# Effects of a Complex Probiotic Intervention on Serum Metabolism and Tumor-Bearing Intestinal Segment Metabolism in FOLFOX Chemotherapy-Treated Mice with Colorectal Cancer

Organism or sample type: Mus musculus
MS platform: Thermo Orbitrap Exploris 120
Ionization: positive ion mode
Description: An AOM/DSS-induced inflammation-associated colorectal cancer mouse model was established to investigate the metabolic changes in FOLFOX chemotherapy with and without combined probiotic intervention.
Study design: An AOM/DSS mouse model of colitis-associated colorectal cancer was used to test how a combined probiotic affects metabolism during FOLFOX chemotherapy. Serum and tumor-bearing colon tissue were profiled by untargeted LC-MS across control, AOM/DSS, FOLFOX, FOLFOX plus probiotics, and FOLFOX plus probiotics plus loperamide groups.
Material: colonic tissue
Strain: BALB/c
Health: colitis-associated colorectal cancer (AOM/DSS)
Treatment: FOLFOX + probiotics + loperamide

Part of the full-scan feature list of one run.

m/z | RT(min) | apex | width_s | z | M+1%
85.843 | 0.62 | 3.0e5 | 5 | - | -
81.619 | 0.63 | 2.7e6 | 3 | - | -
184.073 | 0.63 | 1.4e6 | 10 | - | -
82.733 | 0.63 | 1.2e6 | 8 | - | -
730.572 | 0.63 | 1.2e6 | 10 | 1 | 55
84.062 | 0.63 | 1.1e6 | 8 | - | -
284.331 | 0.63 | 9.6e5 | 4 | 1 | 30
761.678 | 0.63 | 9.0e5 | 7 | - | -
795.568 | 0.63 | 7.8e5 | 5 | - | -
788.523 | 0.63 | 4.9e5 | 7 | 1 | 79
784.077 | 0.63 | 3.9e5 | 8 | - | -
772.072 | 0.63 | 2.8e5 | 7 | - | -
85.507 | 0.63 | 2.7e5 | 7 | - | -
88.062 | 0.63 | 2.3e5 | 5 | - | -
716.558 | 0.64 | 2.5e6 | 9 | 1 | 50
728.558 | 0.64 | 2.4e6 | 9 | 1 | 41
168.065 | 0.64 | 1.3e6 | 15 | - | -
370.368 | 0.64 | 1.1e6 | 5 | - | -
83.068 | 0.64 | 6.9e5 | 7 | - | -
714.543 | 0.64 | 5.8e5 | 6 | - | -
85.395 | 0.64 | 5.0e5 | 7 | - | -
702.542 | 0.65 | 2.9e6 | 9 | 1 | 48
366.336 | 0.65 | 2.5e6 | 5 | 1 | 24
81.507 | 0.65 | 1.6e6 | 3 | - | -
84.733 | 0.65 | 1.4e6 | 8 | - | -
770.509 | 0.65 | 1.3e6 | 11 | 1 | 45
256.300 | 0.65 | 7.7e5 | 5 | - | -
779.539 | 0.65 | 7.7e5 | 5 | - | -
390.336 | 0.65 | 5.8e5 | 5 | - | -
302.305 | 0.65 | 4.1e5 | 7 | - | -
189.644 | 0.65 | 3.8e5 | 7 | - | -
82.281 | 0.65 | 3.0e5 | 6 | - | -
84.844 | 0.65 | 2.3e5 | 7 | - | -
608.381 | 0.65 | 2.2e5 | 5 | - | -
747.571 | 0.67 | 3.1e6 | 9 | 1 | 46
700.525 | 0.67 | 2.1e6 | 7 | 1 | 46
81.731 | 0.67 | 1.6e6 | 4 | - | -
729.525 | 0.67 | 6.8e5 | 9 | - | -
771.066 | 0.67 | 4.3e5 | 11 | - | -
84.947 | 0.67 | 3.2e5 | 6 | - | -
82.505 | 0.67 | 2.4e5 | 9 | - | -
760.512 | 0.68 | 2.8e6 | 7 | - | -
340.320 | 0.68 | 1.7e6 | 5 | 1 | 31
184.206 | 0.68 | 5.8e5 | 5 | - | -
762.501 | 0.68 | 4.5e5 | 6 | - | -
79.842 | 0.68 | 3.2e5 | 9 | - | -
314.305 | 0.69 | 1.4e6 | 6 | 1 | 20
704.557 | 0.69 | 9.9e5 | 7 | - | -
81.171 | 0.69 | 6.3e5 | 8 | - | -
738.506 | 0.69 | 5.2e5 | 10 | - | -
81.842 | 0.69 | 4.2e5 | 9 | - | -
752.518 | 0.69 | 3.4e5 | 5 | - | -
703.510 | 0.69 | 2.5e5 | 7 | - | -
81.731 | 0.70 | 2.0e6 | 5 | - | -
81.507 | 0.70 | 1.7e6 | 5 | - | -
228.268 | 0.70 | 1.4e6 | 5 | 1 | 17
826.597 | 0.70 | 5.9e5 | 7 | - | -
783.068 | 0.70 | 4.2e5 | 5 | - | -
82.729 | 0.70 | 4.1e5 | 9 | - | -
312.289 | 0.70 | 3.6e5 | 4 | - | -
652.412 | 0.70 | 3.3e5 | 5 | - | -
338.305 | 0.70 | 3.3e5 | 4 | - | -
82.953 | 0.70 | 3.1e5 | 8 | - | -
181.090 | 0.70 | 2.4e5 | 4 | - | -
328.321 | 0.70 | 2.4e5 | 6 | - | -
301.195 | 0.70 | 2.3e5 | 6 | - | -
78.281 | 0.70 | 2.3e5 | 7 | - | -
692.558 | 0.71 | 2.0e6 | 8 | 1 | 53
728.520 | 0.71 | 1.5e6 | 8 | - | -
690.543 | 0.71 | 7.3e5 | 9 | 1 | 48
511.302 | 0.71 | 4.7e5 | 13 | - | -
78.616 | 0.71 | 4.6e5 | 7 | - | -
80.062 | 0.71 | 3.1e5 | 7 | - | -
381.263 | 0.71 | 2.5e5 | 9 | - | -
163.042 | 0.71 | 2.4e5 | 5 | - | -
339.289 | 0.71 | 2.4e5 | 9 | - | -
864.643 | 0.71 | 2.3e5 | 4 | - | -
78.505 | 0.72 | 1.2e6 | 7 | - | -
714.506 | 0.72 | 8.7e5 | 8 | 1 | 43
676.490 | 0.72 | 3.9e5 | 6 | - | -
302.170 | 0.72 | 3.8e5 | 8 | - | -
705.560 | 0.72 | 3.7e5 | 7 | - | -
758.063 | 0.72 | 3.2e5 | 8 | - | -
314.341 | 0.72 | 3.0e5 | 6 | - | -
299.080 | 0.72 | 2.8e5 | 5 | - | -
79.614 | 0.72 | 2.5e5 | 8 | - | -
339.336 | 0.72 | 2.3e5 | 5 | - | -
676.529 | 0.72 | 2.2e5 | 7 | - | -
300.191 | 0.73 | 2.0e6 | 7 | - | -
692.521 | 0.73 | 7.0e5 | 8 | 1 | 30
702.505 | 0.73 | 5.9e5 | 8 | - | -
744.498 | 0.73 | 3.5e5 | 13 | - | -
750.600 | 0.73 | 2.7e5 | 7 | - | -
827.597 | 0.73 | 2.5e5 | 7 | 1 | 69
482.404 | 0.73 | 2.3e5 | 27 | - | -
819.607 | 0.73 | 2.3e5 | 9 | - | -
226.180 | 0.74 | 3.1e6 | 3 | 1 | 11
358.227 | 0.74 | 2.5e6 | 5 | 1 | 24
244.190 | 0.74 | 1.7e6 | 4 | 1 | 15
678.505 | 0.74 | 1.5e6 | 9 | 1 | 39
